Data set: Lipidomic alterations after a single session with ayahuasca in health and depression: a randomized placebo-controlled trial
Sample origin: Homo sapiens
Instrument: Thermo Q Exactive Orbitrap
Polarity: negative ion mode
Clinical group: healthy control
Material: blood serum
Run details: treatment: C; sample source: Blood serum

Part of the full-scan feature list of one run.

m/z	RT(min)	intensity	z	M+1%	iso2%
275.1138	0.07	7.9e4	-	-	-
225.1497	0.08	8.0e4	-	-	-
233.9301	0.08	6.9e4	-	-	-
113.0608	0.10	8.6e4	-	-	-
415.1976	0.10	6.8e4	-	-	-
268.9464	0.10	6.7e4	-	-	-
213.0770	0.12	8.9e4	-	-	-
648.7921	0.12	6.7e4	-	-	-
331.1765	0.13	8.7e4	-	-	-
108.9965	0.13	6.6e4	-	-	-
231.1237	0.14	8.0e4	-	-	-
270.2521	0.14	7.9e4	-	-	-
339.3265	0.14	6.9e4	-	-	-
426.8796	0.15	4.1e5	1	29	22
577.1264	0.15	1.6e5	-	-	-
504.8572	0.15	1.1e5	-	-	-
209.0152	0.15	8.8e4	-	-	-
300.9527	0.15	8.3e4	-	-	-
163.0612	0.15	7.2e4	-	-	-
243.0873	0.15	6.6e4	-	-	-
252.9148	0.17	4.1e5	-	-	-
330.8924	0.17	2.2e5	-	-	-
418.9077	0.17	1.7e5	-	-	-
262.9533	0.17	1.2e5	-	-	-
271.9250	0.17	1.0e5	-	-	-
325.3112	0.17	8.6e4	-	-	-
275.0774	0.17	7.6e4	-	-	-
340.9306	0.18	2.8e5	-	-	-
208.9450	0.18	2.0e5	-	-	-
174.9374	0.18	1.7e5	-	-	-
216.9094	0.18	1.3e5	-	-	-
113.0245	0.18	8.5e4	-	-	-
115.0037	0.18	8.3e4	-	-	-
191.0198	0.19	2.2e5	-	-	-
234.9138	0.19	1.7e5	-	-	-
205.0354	0.19	1.2e5	-	-	-
412.8405	0.19	1.0e5	-	-	-
375.1658	0.19	9.1e4	-	-	-
203.0196	0.19	8.9e4	-	-	-
257.1762	0.19	7.0e4	-	-	-
235.0458	0.19	6.9e4	-	-	-
136.8630	0.20	1.9e5	-	-	-
223.7983	0.20	1.8e5	-	-	-
174.9470	0.20	1.8e5	-	-	-
221.8005	0.20	1.6e5	-	-	-
212.8349	0.20	1.2e5	-	-	-
532.8881	0.20	1.0e5	-	-	-
579.5356	0.20	9.2e4	-	-	-
300.2625	0.20	8.4e4	-	-	-
124.9937	0.20	6.7e4	-	-	-
381.3376	0.20	6.3e4	-	-	-
285.1348	0.20	6.1e4	-	-	-
248.0800	0.21	1.1e5	-	-	-
127.8973	0.21	1.1e5	-	-	-
154.9187	0.21	8.0e4	-	-	-
125.9000	0.22	2.5e5	-	-	-
286.9250	0.22	1.2e5	-	-	-
139.0230	0.22	9.7e4	-	-	-
225.7961	0.22	9.4e4	-	-	-
229.1445	0.22	8.9e4	-	-	-
272.8954	0.22	8.4e4	-	-	-
116.9345	0.22	8.4e4	-	-	-
127.0765	0.22	8.2e4	-	-	-
171.8316	0.24	1.8e5	-	-	-
214.8327	0.24	1.6e5	-	-	-
283.9708	0.24	8.6e4	-	-	-
334.8636	0.24	8.4e4	-	-	-
294.8960	0.25	8.3e4	-	-	-
243.0874	0.25	7.3e4	-	-	-
241.0720	0.25	7.0e4	-	-	-
286.7826	0.25	6.2e4	-	-	-
287.1140	0.26	7.5e4	-	-	-
415.2334	0.26	6.4e4	-	-	-
125.9000	0.27	2.2e5	-	-	-
175.0247	0.27	9.3e4	-	-	-
632.7715	0.27	7.8e4	-	-	-
431.2285	0.27	6.3e4	-	-	-
167.0713	0.27	6.3e4	-	-	-
413.8240	0.29	1.0e5	-	-	-
388.8794	0.29	9.7e4	-	-	-
288.9004	0.29	8.1e4	-	-	-
250.9354	0.29	7.5e4	-	-	-
286.9288	0.30	1.5e5	-	-	-
410.8172	0.30	9.3e4	-	-	-
333.1554	0.30	9.1e4	-	-	-
187.1341	0.30	9.1e4	-	-	-
314.7290	0.30	6.9e4	-	-	-
521.8432	0.31	1.7e5	-	-	-
598.8211	0.31	1.4e5	-	-	-
209.9391	0.31	7.6e4	-	-	-
431.9913	0.31	6.3e4	-	-	-
425.8558	0.32	1.3e5	-	-	-
218.9634	0.32	1.2e5	-	-	-
147.9466	0.32	1.0e5	-	-	-
427.8525	0.32	8.0e4	-	-	-
155.1077	0.32	7.5e4	-	-	-
276.9684	0.32	7.2e4	-	-	-
358.9517	0.33	2.5e5	1	24	-
504.8306	0.33	1.3e5	-	-	-
236.9182	0.33	8.8e4	-	-	-
377.0037	0.33	7.7e4	-	-	-
504.8574	0.33	6.2e4	-	-	-
347.8782	0.35	3.8e5	-	-	-
125.9000	0.35	1.8e5	-	-	-
454.9812	0.35	7.2e4	-	-	-
524.8379	0.35	6.2e4	-	-	-
436.9287	0.35	6.1e4	-	-	-
523.8403	0.37	8.3e4	-	-	-
353.8567	0.37	7.6e4	-	-	-
175.9541	0.37	7.3e4	-	-	-
225.1133	0.37	6.9e4	-	-	-
172.9623	0.37	6.3e4	-	-	-
406.9361	0.38	2.6e5	1	28	-
492.8487	0.38	1.4e5	-	-	-
450.8435	0.38	1.3e5	-	-	-
552.7663	0.38	1.2e5	-	-	-
766.6903	0.38	1.1e5	-	-	-
600.8186	0.38	1.1e5	-	-	-
394.8633	0.38	1.0e5	-	-	-
568.8286	0.38	9.5e4	-	-	-
316.8859	0.38	8.4e4	-	-	-
139.0231	0.39	7.7e4	-	-	-
484.9134	0.39	6.4e4	-	-	-
426.8527	0.42	2.4e5	-	-	-
490.8513	0.42	2.4e5	-	-	-
432.8318	0.42	2.1e5	-	-	-
329.9586	0.42	1.5e5	-	-	-
360.9485	0.42	1.3e5	-	-	-
301.1655	0.42	6.6e4	-	-	-
216.0085	0.42	6.2e4	-	-	-
236.9532	0.43	3.2e5	1	24	-
376.9440	0.43	1.4e5	-	-	-
350.8726	0.43	9.7e4	-	-	-
511.8094	0.43	8.1e4	-	-	-
375.1662	0.43	7.0e4	-	-	-
364.9852	0.43	6.5e4	-	-	-
689.7130	0.43	6.1e4	-	-	-
436.8582	0.44	1.4e5	-	-	-
628.7466	0.46	3.1e5	-	-	-
547.8629	0.46	2.2e5	-	-	-
550.8597	0.46	9.5e4	-	-	-
112.0016	0.46	6.5e4	-	-	-
470.8850	0.47	1.8e5	-	-	-
230.9347	0.47	1.3e5	-	-	-
503.0307	0.47	1.2e5	-	-	-
227.0925	0.47	7.5e4	-	-	-
470.8281	0.48	1.0e5	-	-	-
543.2841	0.48	6.7e4	-	-	-
219.0073	0.48	6.3e4	-	-	-
123.0565	0.48	6.2e4	-	-	-
393.9039	0.49	3.4e5	1	24	-
237.9503	0.49	2.3e5	-	-	-
494.8283	0.49	1.3e5	1	40	-
548.8626	0.49	8.7e4	-	-	-
153.0922	0.49	6.2e4	-	-	-
767.6906	0.49	6.0e4	-	-	-
629.7460	0.50	1.6e5	-	-	-
376.8913	0.50	1.1e5	-	-	-
298.9662	0.50	9.4e4	-	-	-
296.9200	0.50	9.0e4	-	-	-
625.8397	0.50	8.4e4	-	-	-
453.8719	0.50	7.3e4	-	-	-
451.8750	0.52	2.1e5	-	-	-
125.9002	0.52	1.9e5	-	-	-
688.7129	0.52	1.3e5	-	-	-
315.9353	0.52	1.1e5	-	-	-
243.1601	0.52	9.0e4	-	-	-
529.8522	0.52	8.4e4	-	-	-
472.8425	0.52	6.2e4	-	-	-
471.8826	0.53	1.5e5	-	-	-
452.8730	0.53	1.2e5	-	-	-
610.7896	0.53	1.0e5	-	-	-
378.9408	0.53	8.5e4	-	-	-
227.1289	0.53	8.0e4	-	-	-
280.2365	0.53	7.6e4	-	-	-
217.0717	0.53	7.1e4	-	-	-
886.6242	0.53	6.0e4	-	-	-
188.8976	0.54	2.1e5	-	-	-
375.8940	0.54	2.0e5	-	-	-
433.9553	0.54	1.5e5	-	-	-
630.7436	0.54	1.4e5	-	-	-
452.0724	0.54	1.2e5	-	-	-
288.9159	0.54	1.2e5	-	-	-
172.9501	0.54	1.0e5	-	-	-
259.1552	0.54	7.9e4	-	-	-
213.1133	0.54	7.7e4	-	-	-
312.9068	0.54	6.7e4	-	-	-
690.7110	0.54	6.6e4	-	-	-
385.9707	0.55	1.8e5	-	-	-
573.8049	0.55	8.9e4	-	-	-
359.2077	0.55	6.7e4	-	-	-
190.8946	0.56	1.4e5	-	-	-
357.9747	0.56	8.0e4	-	-	-
530.0489	0.56	6.8e4	-	-	-
241.1810	0.56	6.8e4	-	-	-
307.9932	0.58	2.9e5	-	-	-
546.2591	0.58	1.7e5	-	-	-
458.0102	0.58	1.5e5	1	40	-
356.9766	0.58	1.3e5	-	-	-
489.2480	0.58	7.8e4	-	-	-
297.0080	0.58	7.3e4	-	-	-
710.7493	0.58	7.1e4	-	-	-
842.5909	0.58	6.6e4	-	-	-
572.8054	0.59	2.1e5	-	-	-
141.0108	0.59	1.1e5	-	-	-
187.1340	0.59	7.6e4	-	-	-
285.2075	0.59	6.6e4	-	-	-
172.9656	0.60	9.0e4	-	-	-
415.2336	0.60	6.7e4	-	-	-
382.0293	0.61	1.2e5	-	-	-
276.9685	0.61	7.6e4	-	-	-
172.1061	0.61	7.3e4	-	-	-
512.8385	0.63	1.9e5	1	30	-
310.9565	0.63	7.9e4	-	-	-
278.0006	0.64	3.6e5	-	-	-
130.9922	0.64	1.9e5	-	-	-
125.0431	0.64	1.0e5	-	-	-
113.0609	0.64	6.7e4	-	-	-
123.0564	0.65	7.0e4	-	-	-
240.0592	0.65	6.6e4	-	-	-
116.0798	0.65	6.2e4	-	-	-
534.8205	0.66	1.1e5	-	-	-
617.7369	0.66	7.5e4	2	86	-
654.8086	0.68	9.4e4	-	-	-
314.8735	0.68	7.6e4	-	-	-
474.8541	0.69	1.8e5	-	-	-
396.8766	0.69	7.4e4	-	-	-
224.0620	0.69	7.3e4	-	-	-
392.8509	0.69	6.6e4	-	-	-
414.8871	0.70	2.7e5	-	-	-
141.0110	0.70	2.6e5	-	-	-
316.9254	0.70	1.1e5	-	-	-
332.8840	0.70	1.1e5	-	-	-
240.9454	0.70	6.9e4	-	-	-
254.9066	0.70	6.7e4	-	-	-
125.9001	0.71	1.4e5	-	-	-
148.9701	0.71	1.2e5	-	-	-
556.8565	0.71	8.6e4	-	-	-
121.9441	0.73	3.7e5	-	-	-
537.3469	0.73	1.2e5	-	-	-
274.8970	0.74	8.5e4	-	-	-
562.9969	0.74	7.9e4	-	-	-
390.3124	0.74	7.4e4	-	-	-
215.1653	0.74	7.3e4	-	-	-
188.9863	0.75	3.4e5	-	-	-
282.9709	0.75	3.2e5	-	-	-
279.9179	0.75	2.8e5	-	-	-
165.0192	0.75	2.6e5	-	-	-
165.0053	0.75	2.3e5	-	-	-
260.8734	0.75	2.3e5	-	-	-
425.0532	0.75	1.8e5	1	28	52
181.0003	0.75	1.7e5	-	-	-
281.9738	0.75	1.5e5	-	-	-
318.8319	0.75	1.1e5	-	-	-
503.0305	0.75	6.6e4	-	-	-
256.9195	0.76	3.8e5	-	-	-
130.9573	0.76	3.7e5	-	-	-
176.9007	0.76	3.2e5	-	-	-
234.8592	0.76	3.1e5	-	-	-
188.0354	0.76	2.7e5	-	-	-
131.0350	0.76	2.7e5	-	-	-
236.8563	0.76	2.5e5	-	-	-
169.8339	0.76	2.4e5	-	-	-
268.8011	0.76	2.4e5	-	-	-
136.8631	0.76	2.3e5	-	-	-
245.0487	0.76	2.2e5	-	-	-
156.9157	0.76	2.2e5	-	-	-
140.9866	0.76	2.1e5	-	-	-
167.8367	0.76	2.1e5	-	-	-
412.8738	0.76	2.0e5	-	-	-
270.7979	0.76	2.0e5	-	-	-
336.8935	0.76	1.9e5	-	-	-
294.8149	0.76	1.7e5	-	-	-
245.1030	0.76	1.6e5	-	-	-
216.9092	0.76	1.6e5	-	-	-
203.0021	0.76	1.6e5	-	-	-
202.9970	0.76	1.6e5	-	-	-
259.0282	0.76	1.6e5	-	-	-
352.7735	0.76	1.5e5	-	-	-
115.0037	0.76	1.4e5	-	-	-
258.9163	0.76	1.4e5	-	-	-
243.0874	0.76	1.4e5	-	-	-
230.9165	0.76	1.4e5	-	-	-
178.8978	0.76	1.3e5	-	-	-
141.0036	0.76	1.2e5	-	-	-
296.9997	0.76	1.1e5	-	-	-
255.0875	0.76	1.1e5	-	-	-
194.9276	0.76	1.0e5	-	-	-
350.8500	0.76	8.8e4	-	-	-
238.8913	0.76	8.7e4	-	-	-
227.0925	0.76	8.6e4	-	-	-
229.1081	0.76	7.7e4	-	-	-
194.9557	0.76	7.2e4	-	-	-
225.0625	0.76	7.0e4	-	-	-
387.2025	0.76	7.0e4	-	-	-
234.9836	0.76	6.9e4	-	-	-
273.0982	0.76	6.6e4	-	-	-
192.9586	0.77	3.2e5	-	-	-
182.0320	0.77	2.2e5	-	-	-
239.0921	0.77	1.9e5	-	-	-
269.9013	0.77	1.9e5	-	-	-
430.9906	0.77	1.6e5	-	-	-
368.8827	0.77	1.5e5	-	-	-
258.9037	0.77	1.5e5	-	-	-
198.9756	0.77	1.4e5	-	-	-
251.9809	0.77	1.4e5	-	-	-
519.2399	0.77	1.2e5	-	-	-
259.1189	0.77	1.2e5	-	-	-
345.1555	0.77	1.1e5	-	-	-
248.0800	0.77	1.0e5	-	-	-
257.1031	0.77	8.9e4	-	-	-
301.1292	0.77	8.6e4	-	-	-
357.0073	0.77	8.2e4	-	-	-
371.1702	0.77	7.8e4	-	-	-
323.0210	0.77	7.6e4	-	-	-
360.9488	0.77	7.5e4	-	-	-
175.0611	0.77	6.1e4	-	-	-
271.9849	0.79	3.2e5	-	-	-
424.8563	0.79	3.2e5	1	29	-
282.9482	0.79	3.1e5	-	-	-
290.8835	0.79	1.5e5	-	-	-
117.0194	0.79	1.5e5	-	-	-
267.1239	0.79	1.2e5	-	-	-
372.8862	0.79	1.1e5	-	-	-
203.0926	0.79	7.3e4	-	-	-
140.9129	0.80	1.4e5	-	-	-
142.9097	0.80	1.2e5	-	-	-
251.9987	0.80	1.2e5	-	-	-
364.9509	0.80	9.4e4	-	-	-
141.0112	0.81	3.7e5	-	-	-
315.1450	0.81	2.4e5	-	-	-
369.1742	0.81	1.3e5	-	-	-
362.9817	0.81	9.5e4	-	-	-
146.9714	0.81	9.3e4	-	-	-
185.0819	0.82	3.1e5	-	-	-
141.0609	0.82	2.2e5	-	-	-
144.0276	0.82	1.5e5	-	-	-
223.7981	0.82	6.7e4	-	-	-
418.9672	0.84	2.0e5	-	-	-
227.0530	0.84	8.3e4	-	-	-
300.0095	0.84	6.7e4	-	-	-
125.9002	0.85	1.2e5	-	-	-
117.0558	0.85	1.2e5	-	-	-
163.0765	0.85	9.9e4	-	-	-
416.8842	0.85	8.0e4	-	-	-
229.1444	0.85	7.5e4	-	-	-
337.2363	0.85	6.5e4	-	-	-
146.9182	0.85	6.0e4	-	-	-
140.9718	0.86	2.2e5	-	-	-
146.0459	0.86	1.7e5	-	-	-
144.0277	0.86	1.4e5	-	-	-
146.9720	0.86	1.2e5	-	-	-
334.9927	0.86	1.1e5	-	-	-
263.0126	0.86	1.1e5	-	-	-
309.1709	0.86	8.5e4	-	-	-
452.8721	0.86	6.0e4	-	-	-
236.1055	0.87	2.2e5	-	-	-
239.1290	0.87	2.0e5	-	-	-
242.1761	0.87	1.9e5	-	-	-
181.0094	0.87	1.8e5	-	-	-
496.8901	0.87	1.5e5	-	-	-
311.1402	0.87	1.0e5	-	-	-
287.0446	0.87	9.3e4	-	-	-
267.2330	0.87	7.8e4	-	-	-
898.5780	0.87	7.5e4	-	-	-
251.1483	0.87	6.8e4	-	-	-
215.1652	0.87	6.2e4	-	-	-
269.1313	0.88	2.9e5	-	-	-
375.1789	0.88	2.7e5	-	-	-
358.9454	0.88	2.7e5	-	-	-
478.9340	0.88	2.0e5	-	-	-
316.9245	0.88	1.6e5	-	-	-
221.1547	0.88	1.5e5	-	-	-
187.1340	0.88	9.5e4	-	-	-
275.9713	0.88	8.8e4	-	-	-
393.1718	0.88	7.8e4	-	-	-
410.1625	0.88	6.8e4	-	-	-
265.1482	0.90	1.9e5	-	-	-
440.9491	0.90	1.1e5	-	-	-
516.8094	0.90	6.1e4	-	-	-
312.1721	0.91	1.6e5	-	-	-
299.1499	0.91	8.4e4	-	-	-
436.8582	0.91	8.0e4	-	-	-
146.9828	0.91	7.7e4	-	-	-
214.9685	0.91	6.6e4	-	-	-
298.1564	0.91	6.4e4	-	-	-
534.8205	0.92	1.3e5	-	-	-
332.8841	0.92	1.2e5	-	-	-
254.9066	0.92	1.1e5	-	-	-
474.9082	0.92	9.8e4	-	-	-
500.9160	0.92	9.7e4	-	-	-
151.0261	0.92	9.2e4	-	-	-
340.2032	0.92	8.5e4	-	-	-
494.8280	0.92	8.0e4	-	-	-
334.9382	0.92	6.9e4	-	-	-
112.0016	0.92	6.8e4	-	-	-
594.7868	0.92	6.7e4	-	-	-
253.1444	0.92	6.6e4	-	-	-
337.9649	0.92	6.5e4	-	-	-
336.8939	0.92	6.0e4	-	-	-
